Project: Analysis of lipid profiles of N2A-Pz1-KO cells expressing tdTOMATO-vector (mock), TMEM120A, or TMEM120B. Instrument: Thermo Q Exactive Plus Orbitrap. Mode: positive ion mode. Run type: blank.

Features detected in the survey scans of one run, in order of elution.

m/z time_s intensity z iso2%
452.3213 975 1.7e4 - -
682.6701 975 1.6e4 - -
618.5812 976 1.5e4 - -
604.6019 976 3.3e4 - -
368.8169 976 1.3e4 - -
813.6933 977 1.8e4 - -
614.5712 977 1.3e4 - -
549.5599 978 3.3e4 - -
847.7568 978 2.7e4 - -
456.3907 978 2.1e4 - -
664.7324 978 1.7e4 - -
692.7635 978 5.3e4 1 -
566.5866 978 4.4e4 1 -
619.9783 979 3.3e4 - -
483.4082 979 1.5e4 - -
476.3215 979 1.4e4 - -
571.5416 979 1.4e4 - -
678.7478 980 3.3e4 1 -
866.8162 980 1.9e4 1 -
392.2273 980 1.4e4 - -
846.7535 980 4.6e4 - -
592.6021 980 4.3e4 1 -
801.6932 980 3.5e4 - -
398.3736 980 1.5e4 - -
430.3887 981 1.8e4 - -
396.3315 982 2.6e4 - -
872.7689 982 2.4e4 1 -
824.7695 982 2.1e4 - -
635.9892 982 1.7e4 - -
835.7570 983 4.3e4 - -
567.9154 983 3.5e4 - -
960.7065 983 2.9e4 1 -
926.8005 983 1.9e4 - -
446.3472 983 1.7e4 - -
696.6857 983 1.6e4 - -
408.2536 983 1.5e4 - -
426.3057 983 1.4e4 - -
898.7860 983 2.1e4 1 -
344.3155 983 1.6e4 - -
435.0403 984 1.6e4 - -
527.4343 984 1.6e4 - -
802.6966 985 2.1e4 - -
861.7726 985 1.6e4 - -
334.2017 985 1.4e4 - -
505.8892 985 1.4e4 - -
337.3288 985 1.5e4 - -
358.3100 985 1.4e4 - -
603.9630 985 1.3e4 - -
567.9121 986 3.2e4 - -
468.3219 986 1.6e4 - -
434.4199 986 1.5e4 - -
860.7690 987 2.3e4 - -
827.7088 987 2.2e4 - -
392.3728 987 2.0e4 - -
446.3108 987 1.4e4 - -
562.9932 987 1.5e4 - -
927.8037 987 1.4e4 - -
626.0479 987 1.3e4 - -
554.5865 988 1.6e4 - -
618.5812 988 1.6e4 - -
321.3147 988 1.4e4 - -
880.8320 989 1.9e4 - -
563.5756 989 2.3e4 - -
585.5573 989 1.6e4 - -
816.7121 989 1.4e4 - -
335.1646 990 5.2e4 - -
394.3004 990 1.4e4 - -
594.9071 990 1.4e4 - -
314.2685 990 1.3e4 - -
580.6021 990 4.8e4 1 -
543.4549 990 4.2e4 - -
344.2276 990 2.6e4 - -
589.5912 990 1.6e4 - -
853.7243 990 1.5e4 - -
358.2583 990 1.3e4 - -
500.4668 991 1.7e4 - -
340.2688 991 1.4e4 - -
505.8892 991 1.3e4 - -
625.0455 992 4.3e4 - -
611.5730 992 1.6e4 - -
310.2008 992 1.4e4 - -
417.2459 992 1.5e4 - -
462.3688 993 1.5e4 - -
314.3412 993 2.0e4 - -
603.9632 993 1.4e4 - -
815.7089 994 2.2e4 - -
900.8005 994 4.4e4 - -
632.6331 994 1.5e4 - -
567.9148 995 3.7e4 - -
841.7247 996 1.5e4 - -
565.9461 996 1.4e4 - -
874.7848 996 4.8e4 1 -
536.0350 997 1.6e4 - -
901.8037 997 3.2e4 1 -
710.7012 997 1.8e4 - -
656.5814 997 1.3e4 - -
522.4424 997 1.3e4 - -
482.3377 997 1.3e4 - -
734.8104 998 5.2e4 - -
441.2826 998 1.9e4 - -
380.2224 998 1.6e4 - -
433.3299 998 1.5e4 - -
706.7792 998 1.6e4 - -
388.2687 998 1.4e4 - -
302.3049 998 1.4e4 - -
863.7882 999 2.5e4 - -
426.2632 999 2.1e4 - -
962.7223 999 2.0e4 - -
577.5913 999 1.6e4 - -
420.4041 999 1.5e4 - -
413.2165 999 1.4e4 - -
594.6178 1000 3.5e4 1 -
440.4094 1000 1.3e4 - -
735.8138 1000 2.7e4 - -
369.3835 1000 1.5e4 - -
862.7849 1001 4.4e4 - -
720.7948 1001 2.7e4 - -
305.2511 1001 1.3e4 - -
626.0477 1001 1.5e4 - -
400.3053 1002 1.4e4 - -
894.8473 1002 1.6e4 - -
417.2459 1002 1.4e4 - -
829.7246 1003 4.0e4 1 -
474.3790 1003 2.1e4 - -
721.7981 1003 1.8e4 - -
620.6332 1003 2.7e4 - -
337.3290 1003 1.4e4 - -
567.9092 1004 1.9e4 - -
963.7255 1005 1.6e4 - -
567.9151 1006 4.1e4 - -
305.1563 1006 1.5e4 - -
480.3957 1006 1.3e4 - -
724.7168 1006 1.4e4 - -
372.2562 1006 1.4e4 - -
400.3781 1007 1.4e4 - -
473.3766 1008 2.7e4 - -
644.4936 1008 1.5e4 - -
436.2538 1008 1.5e4 - -
855.7403 1008 1.4e4 - -
599.9406 1008 1.4e4 - -
1055.8992 1009 3.2e4 1 -
448.2325 1009 1.5e4 - -
840.7915 1010 1.4e4 - -
904.8222 1010 2.1e4 - -
907.7715 1010 1.5e4 - -
881.7558 1010 1.5e4 - -
491.3404 1011 1.6e4 - -
394.2435 1011 1.5e4 - -
843.7402 1011 1.4e4 - -
461.1718 1011 1.4e4 - -
395.8358 1011 1.3e4 - -
482.3376 1011 1.3e4 - -
609.6368 1012 1.9e4 - -
354.2482 1012 1.3e4 - -
591.6070 1012 1.5e4 - -
505.3560 1012 1.4e4 - -
304.2994 1013 4.4e4 - -
465.2955 1013 1.6e4 - -
634.6490 1014 3.0e4 - -
450.2550 1014 2.6e4 - -
512.4669 1014 1.4e4 - -
312.2531 1014 1.8e4 - -
585.9523 1014 1.4e4 - -
608.6333 1015 3.5e4 - -
864.8009 1015 2.8e4 1 -
517.4295 1015 1.7e4 - -
413.2165 1015 1.3e4 - -
635.6524 1016 1.3e4 - -
583.9208 1017 4.0e4 - -
626.0478 1017 1.4e4 - -
489.3980 1017 1.3e4 - -
553.8936 1018 1.4e4 - -
349.1801 1018 4.1e4 - -
333.3340 1019 1.4e4 - -
567.9140 1019 3.3e4 - -
473.4309 1020 2.2e4 - -
464.4305 1020 1.9e4 - -
478.4461 1021 1.8e4 - -
314.2685 1021 1.6e4 - -
776.8574 1021 3.5e4 - -
890.8163 1021 1.5e4 - -
358.1500 1022 1.8e4 - -
331.3395 1022 1.7e4 - -
645.5575 1023 2.0e4 - -
305.2512 1023 1.5e4 - -
880.8317 1024 1.6e4 - -
603.9633 1024 1.3e4 - -
389.2147 1024 1.3e4 - -
857.7561 1025 2.1e4 1 -
436.2396 1025 1.9e4 - -
486.4512 1025 1.4e4 - -
338.2897 1025 1.4e4 - -
762.8418 1025 2.1e4 1 -
417.3763 1025 1.5e4 - -
622.6490 1026 1.9e4 - -
777.8608 1026 2.1e4 - -
854.8073 1027 2.5e4 - -
476.3214 1027 1.4e4 - -
340.2688 1027 1.3e4 - -
564.9173 1028 3.2e4 - -
343.1310 1028 3.0e4 - -
748.8263 1028 1.5e4 - -
442.3369 1028 1.4e4 - -
349.1347 1028 1.3e4 - -
666.6174 1028 1.6e4 - -
879.8197 1029 2.5e4 - -
878.8164 1030 3.8e4 - -
305.1563 1030 1.5e4 - -
316.2842 1030 1.3e4 - -
457.1593 1031 1.5e4 - -
556.8917 1031 1.5e4 - -
448.2325 1031 1.3e4 - -
904.8320 1032 4.6e4 - -
567.9150 1032 3.8e4 - -
358.3099 1033 1.5e4 - -
610.6491 1034 1.4e4 - -
399.2358 1034 1.3e4 - -
905.8351 1034 3.2e4 - -
644.4936 1035 1.3e4 - -
867.8195 1035 1.7e4 - -
316.2478 1035 1.4e4 - -
567.9144 1037 3.2e4 - -
413.2165 1037 1.4e4 - -
866.8161 1037 3.0e4 - -
317.3239 1037 1.9e4 - -
437.3733 1037 1.6e4 - -
636.6648 1037 1.4e4 - -
392.9931 1038 1.5e4 - -
442.3264 1038 1.4e4 - -
346.3310 1038 1.4e4 - -
476.3214 1038 1.5e4 - -
445.4078 1040 1.5e4 - -
567.9139 1041 3.4e4 - -
321.3147 1042 1.4e4 - -
512.4668 1042 1.3e4 - -
321.1837 1042 1.4e4 - -
335.1191 1042 1.4e4 - -
358.2405 1042 1.4e4 - -
354.2253 1043 1.5e4 - -
598.0165 1043 1.6e4 - -
392.2637 1043 1.6e4 - -
567.9128 1044 3.0e4 - -
1055.8993 1044 4.0e4 1 -
441.3716 1044 4.0e4 - -
470.1555 1045 1.7e4 - -
534.9619 1046 1.6e4 - -
1057.9059 1046 1.4e4 - -
818.9044 1047 2.9e4 - -
348.2739 1047 1.4e4 - -
448.2326 1047 1.3e4 - -
400.3497 1047 1.3e4 - -
885.7872 1048 1.3e4 - -
668.6331 1048 2.3e4 1 -
392.2272 1048 1.4e4 - -
614.5712 1048 1.4e4 - -
673.5884 1049 1.5e4 - -
417.2460 1050 1.4e4 - -
881.8353 1051 4.8e4 1 -
420.2950 1051 1.8e4 - -
370.3544 1052 4.6e4 - -
579.9263 1052 2.5e4 - -
565.9461 1052 1.6e4 - -
567.9138 1053 3.3e4 - -
805.8919 1053 1.4e4 - -
462.3689 1053 1.5e4 - -
589.5299 1054 1.5e4 - -
360.3619 1055 1.4e4 - -
906.8476 1056 2.2e4 1 -
804.8886 1056 1.9e4 - -
642.6025 1056 1.4e4 - -
819.9077 1056 1.9e4 - -
567.9144 1057 3.1e4 - -
335.1993 1057 1.3e4 - -
894.8474 1058 1.7e4 1 -
679.0376 1058 1.3e4 - -
433.3350 1060 4.2e4 - -
383.3301 1060 1.4e4 - -
491.3404 1061 1.4e4 - -
385.1778 1062 4.6e4 - -
567.9138 1062 2.9e4 - -
446.3108 1062 1.4e4 - -
340.2688 1063 1.5e4 - -
684.3954 1063 1.8e4 - -
500.4668 1065 1.3e4 - -
413.2165 1065 1.4e4 - -
533.9203 1066 1.3e4 - -
442.1242 1068 2.6e4 - -
302.3049 1068 1.5e4 - -
569.9045 1069 1.7e4 - -
399.1774 1070 1.4e4 - -
567.9126 1070 3.1e4 - -
349.2149 1071 1.3e4 - -
420.8577 1072 1.8e4 - -
885.3664 1072 1.3e4 - -
512.4668 1072 1.5e4 - -
448.2326 1072 1.4e4 - -
657.9932 1074 2.7e4 - -
419.2747 1074 1.4e4 - -
565.5659 1074 1.5e4 - -
908.8630 1077 5.1e4 1 -
593.9058 1078 4.6e4 - -
860.9512 1079 2.1e4 1 -
363.2298 1079 1.3e4 - -
337.3289 1079 1.3e4 - -
626.0476 1080 1.3e4 - -
567.9150 1082 3.6e4 - -
565.9460 1082 1.4e4 - -
610.9681 1085 1.9e4 - -
400.3781 1085 1.3e4 - -
494.4112 1086 1.3e4 - -
433.3299 1088 1.6e4 - -
922.8787 1088 1.8e4 - -
357.2606 1088 1.3e4 - -
337.8772 1089 1.4e4 - -
311.3133 1092 1.4e4 - -
599.9407 1093 1.4e4 - -
321.1838 1094 1.4e4 - -
567.9140 1095 3.5e4 - -
417.3762 1095 1.4e4 - -
596.9436 1095 1.9e4 - -
902.3937 1096 1.6e4 - -
445.4077 1096 1.5e4 - -
358.3100 1097 1.5e4 - -
658.5095 1098 1.7e4 - -
480.3955 1098 1.3e4 - -
334.2017 1099 1.3e4 - -
349.2149 1100 1.5e4 - -
433.3299 1100 1.5e4 - -
512.4669 1100 1.4e4 - -
312.3619 1100 1.5e4 - -
392.2273 1101 1.4e4 - -
386.1813 1101 1.3e4 - -
407.0088 1102 2.7e4 - -
354.2481 1102 1.4e4 - -
618.9796 1102 2.0e4 - -
902.9982 1102 1.7e4 - -
439.3820 1102 1.4e4 - -
567.9146 1103 3.0e4 - -
937.8976 1104 1.5e4 - -
567.9143 1105 3.5e4 - -
465.2955 1105 1.4e4 - -
478.4461 1105 1.4e4 - -
936.8944 1106 1.9e4 - -
527.4343 1107 1.4e4 - -
335.1992 1108 1.3e4 - -
392.9931 1108 1.5e4 - -
332.2919 1109 1.4e4 - -
904.0013 1109 1.4e4 - -
305.2511 1110 1.4e4 - -
567.9144 1110 3.1e4 - -
885.3664 1110 1.5e4 - -
359.2061 1111 1.6e4 - -
902.3937 1111 1.4e4 - -
449.0196 1111 1.3e4 - -
321.2394 1114 1.7e4 - -
567.9139 1116 3.1e4 - -
413.2165 1116 1.3e4 - -
364.3415 1120 1.6e4 - -
567.9142 1120 3.9e4 - -
441.2827 1120 1.6e4 - -
508.4567 1121 1.4e4 - -
315.1776 1122 1.5e4 - -
644.4937 1123 1.3e4 - -
302.1958 1125 1.5e4 - -
885.3668 1126 1.5e4 - -
502.1922 1128 1.4e4 - -
567.9142 1128 3.3e4 - -
603.9633 1128 1.3e4 - -
514.3370 1130 1.3e4 - -
316.2842 1131 1.4e4 - -
470.4065 1132 1.4e4 - -
400.3779 1132 1.3e4 - -
332.2120 1134 1.3e4 - -
399.1985 1135 1.5e4 - -
589.5298 1136 1.6e4 - -
494.4110 1137 1.3e4 - -
554.9054 1139 2.0e4 - -
517.4295 1139 1.4e4 - -
400.3780 1139 1.3e4 - -
354.2253 1141 1.4e4 - -
423.3076 1142 1.9e4 - -
308.8612 1144 3.8e4 - -
567.9151 1144 3.5e4 - -
436.2848 1144 2.0e4 - -
343.2949 1144 1.9e4 - -
315.1775 1144 1.5e4 - -
310.8582 1144 2.6e4 - -
448.2325 1145 1.4e4 - -
442.3368 1145 1.4e4 - -
945.0448 1146 1.4e4 - -
599.9407 1147 1.4e4 - -
337.3290 1147 1.3e4 - -
567.9144 1150 3.4e4 - -
324.2377 1153 1.4e4 - -
374.3260 1154 1.7e4 - -
310.2302 1154 1.4e4 - -
400.3780 1155 1.4e4 - -
393.8387 1155 2.4e4 - -
456.1397 1156 2.2e4 - -
453.7943 1156 1.3e4 - -
